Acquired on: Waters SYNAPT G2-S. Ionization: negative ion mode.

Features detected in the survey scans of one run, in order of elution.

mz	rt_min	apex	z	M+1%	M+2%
301.1368	3.36	7.6e4	-	-	-
176.0054	3.36	4.2e4	-	-	-
137.0234	3.39	1.9e5	-	-	-
541.1040	3.39	1.9e5	-	-	-
496.0709	3.39	1.2e5	-	-	-
305.0324	3.39	1.1e5	-	-	-
176.0372	3.39	6.7e4	-	-	-
407.0779	3.39	5.8e4	-	-	-
254.9768	3.39	5.2e4	-	-	-
201.0759	3.39	4.3e4	-	-	-
502.9915	3.43	4.2e5	-	-	-
532.9461	3.43	3.8e5	-	-	-
108.0208	3.43	2.6e5	-	-	-
321.0521	3.43	1.6e5	-	-	-
174.0216	3.43	8.2e4	-	-	-
181.0499	3.46	5.4e5	-	-	-
328.0654	3.46	4.5e5	-	-	-
150.0550	3.46	2.0e5	-	-	-
479.0374	3.46	9.2e4	-	-	-
531.9530	3.46	7.9e4	-	-	-
227.1016	3.46	6.9e4	-	-	-
367.0272	3.46	5.3e4	-	-	-
325.0046	3.46	5.0e4	-	-	-
373.0282	3.46	4.5e4	-	-	-
331.0934	3.50	2.7e5	-	-	-
352.9495	3.50	2.2e5	-	-	-
379.0683	3.50	1.4e5	-	-	-
227.9959	3.54	5.6e5	-	-	-
299.1232	3.54	2.8e5	-	-	-
262.9856	3.54	1.8e5	-	-	-
343.0638	3.57	4.6e5	-	-	-
366.9187	3.57	2.6e5	-	-	-
107.0494	3.57	2.3e5	-	-	-
696.9471	3.57	7.1e4	-	-	-
771.1098	3.61	3.8e5	-	-	-
187.0058	3.61	3.8e5	-	-	-
554.0548	3.61	2.4e5	-	-	-
632.9104	3.61	1.5e5	-	-	-
176.9245	3.61	1.2e5	-	-	-
480.8542	3.61	1.2e5	-	-	-
680.9654	3.61	7.8e4	-	-	-
745.1084	3.61	7.6e4	-	-	-
385.0720	3.61	6.5e4	-	-	-
949.1390	3.64	3.2e5	-	-	-
556.8785	3.64	2.3e5	-	-	-
291.0162	3.64	2.1e5	-	-	-
347.0855	3.64	1.8e5	-	-	-
240.0519	3.64	1.4e5	-	-	-
614.8800	3.64	1.4e5	-	-	-
428.9744	3.64	1.4e5	-	-	-
349.1027	3.64	1.2e5	-	-	-
425.1194	3.64	1.2e5	-	-	-
743.1017	3.64	6.5e4	-	-	-
793.1232	3.68	5.9e5	-	-	-
943.1506	3.68	5.3e5	1	43	-
799.1006	3.68	4.7e5	-	-	-
749.0751	3.68	4.6e5	-	-	-
516.9433	3.68	3.4e5	-	-	-
438.0532	3.68	1.8e5	-	-	-
665.0719	3.68	8.7e4	-	-	-
931.1711	3.68	4.2e4	-	-	-
156.0658	3.71	3.5e5	-	-	-
116.0347	3.71	3.1e5	-	-	-
540.1109	3.71	2.4e5	-	-	-
619.0610	3.71	2.3e5	-	-	-
137.0598	3.71	1.9e5	-	-	-
421.0602	3.71	1.7e5	-	-	-
414.0948	3.71	1.6e5	-	-	-
637.0738	3.71	1.4e5	-	-	-
308.9129	3.71	6.2e4	-	-	-
451.0523	3.74	6.0e5	-	-	-
624.1225	3.74	2.5e5	-	-	-
717.1383	3.74	1.9e5	-	-	-
163.0392	3.74	1.7e5	-	-	-
469.0509	3.74	9.7e4	-	-	-
191.0163	3.74	6.5e4	-	-	-
870.1477	3.78	3.8e5	-	-	-
292.9405	3.78	2.7e5	-	-	-
794.1243	3.78	1.9e5	-	-	-
322.0931	3.78	1.4e5	-	-	-
216.9747	3.78	1.3e5	-	-	-
135.0442	3.78	1.2e5	-	-	-
488.0527	3.78	9.6e4	-	-	-
597.1237	3.78	9.4e4	-	-	-
202.1061	3.78	8.3e4	-	-	-
400.0980	3.78	6.6e4	-	-	-
246.0430	3.81	5.7e5	-	-	-
410.0777	3.81	3.6e5	-	-	-
540.0995	3.81	1.6e5	-	-	-
480.8473	3.81	9.7e4	-	-	-
772.1284	3.81	7.6e4	-	-	-
124.0068	3.81	5.3e4	-	-	-
226.0160	3.85	3.2e5	-	-	-
375.0863	3.85	2.9e5	-	-	-
957.1680	3.85	1.7e5	-	-	-
200.9847	3.85	1.1e5	-	-	-
165.0204	3.85	6.2e4	-	-	-
121.0289	3.89	2.0e5	-	-	-
231.1218	3.89	1.8e5	-	-	-
153.0503	3.89	1.8e5	-	-	-
355.0494	3.89	1.1e5	-	-	-
519.0496	3.89	1.0e5	-	-	-
113.0239	3.89	7.9e4	-	-	-
516.9829	3.92	4.3e5	-	-	-
107.0498	3.92	2.8e5	-	-	-
743.0936	3.92	1.4e5	-	-	-
532.9551	3.92	1.0e5	-	-	-
176.9918	3.92	8.8e4	-	-	-
427.9798	3.96	2.1e5	-	-	-
354.0541	3.96	1.8e5	-	-	-
176.9241	3.96	7.2e4	-	-	-
172.9378	3.96	5.6e4	-	-	-
366.9793	3.99	3.3e5	-	-	-
517.0504	3.99	3.2e5	-	-	-
277.0336	3.99	2.5e5	-	-	-
195.0690	3.99	1.9e5	-	-	-
216.9783	3.99	1.4e5	-	-	-
441.0833	3.99	7.2e4	-	-	-
179.8814	3.99	6.4e4	-	-	-
206.9782	4.03	4.3e5	-	-	-
137.0602	4.03	3.5e5	-	-	-
321.0625	4.03	2.8e5	-	-	-
407.0239	4.03	2.7e5	-	-	-
361.1068	4.03	1.9e5	-	-	-
122.0363	4.03	1.3e5	-	-	-
474.0329	4.03	9.7e4	-	-	-
619.1001	4.06	9.6e4	-	-	-
382.9390	4.06	9.4e4	-	-	-
284.9878	4.06	8.9e4	-	-	-
237.0415	4.09	1.3e5	-	-	-
129.0552	4.09	1.3e5	-	-	-
308.9096	4.09	5.0e4	-	-	-
563.0630	4.09	4.1e4	-	-	-
241.9776	4.13	3.0e5	-	-	-
278.0608	4.13	1.4e5	-	-	-
148.0398	4.13	6.3e4	-	-	-
227.9960	4.16	4.9e5	-	-	-
380.9543	4.16	4.1e5	-	-	-
553.1241	4.16	2.8e5	-	-	-
514.9914	4.20	5.6e5	-	-	-
282.9885	4.20	9.3e4	-	-	-
191.0208	4.20	8.1e4	-	-	-
366.1152	4.24	1.1e5	-	-	-
226.9981	4.24	9.6e4	-	-	-
254.0114	4.27	5.0e5	-	-	-
144.0450	4.27	4.2e5	-	-	-
348.0811	4.27	1.0e5	-	-	-
498.9934	4.27	1.0e5	-	-	-
653.1180	4.27	9.5e4	-	-	-
168.0702	4.27	5.9e4	-	-	-
116.9281	4.27	3.5e4	-	-	-
297.1440	4.31	4.3e5	-	-	-
407.0918	4.31	3.8e5	-	-	-
424.0574	4.31	2.0e5	-	-	-
274.0371	4.31	2.0e5	-	-	-
124.0070	4.31	1.9e5	-	-	-
291.0513	4.31	1.9e5	-	-	-
218.9973	4.31	1.3e5	-	-	-
691.0763	4.31	9.4e4	-	-	-
375.1280	4.31	7.8e4	-	-	-
195.0648	4.34	5.9e5	-	-	-
478.0311	4.34	3.8e5	-	-	-
180.0422	4.34	2.1e5	-	-	-
277.0201	4.34	1.9e5	-	-	-
284.0273	4.34	1.2e5	-	-	-
340.9956	4.34	1.2e5	-	-	-
113.0242	4.38	5.4e5	-	-	-
209.0477	4.38	2.8e5	-	-	-
123.0444	4.38	2.4e5	-	-	-
517.0442	4.38	2.0e5	-	-	-
251.0569	4.38	1.4e5	-	-	-
406.0471	4.38	6.4e4	-	-	-
495.9953	4.41	5.2e5	1	38	-
404.0246	4.41	5.0e5	-	-	-
598.0234	4.41	4.4e5	-	-	-
221.0108	4.41	4.2e5	-	-	-
167.0356	4.41	2.7e5	-	-	-
617.0920	4.41	9.4e4	-	-	-
352.0203	4.41	6.9e4	-	-	-
229.0528	4.48	4.9e5	-	-	-
652.1175	4.48	2.2e5	-	-	-
210.9914	4.48	1.2e5	-	-	-
644.0572	4.48	1.1e5	-	-	-
512.9721	4.48	8.0e4	-	-	-
326.9828	4.51	4.6e5	-	-	-
543.0691	4.51	3.9e5	-	-	-
599.0296	4.51	1.4e5	-	-	-
693.1254	4.51	6.5e4	-	-	-
205.0498	4.51	6.0e4	-	-	-
163.0392	4.54	2.5e5	-	-	-
399.0962	4.54	2.5e5	-	-	-
972.1340	4.54	2.0e5	-	-	-
264.0116	4.54	1.5e5	-	-	-
131.0371	4.54	9.2e4	-	-	-
559.0643	4.54	8.3e4	-	-	-
427.0665	4.59	5.7e5	-	-	-
188.0920	4.59	2.9e5	-	-	-
363.8875	4.59	1.0e5	-	-	-
417.1086	4.59	6.7e4	-	-	-
681.9794	4.62	4.8e5	1	31	23
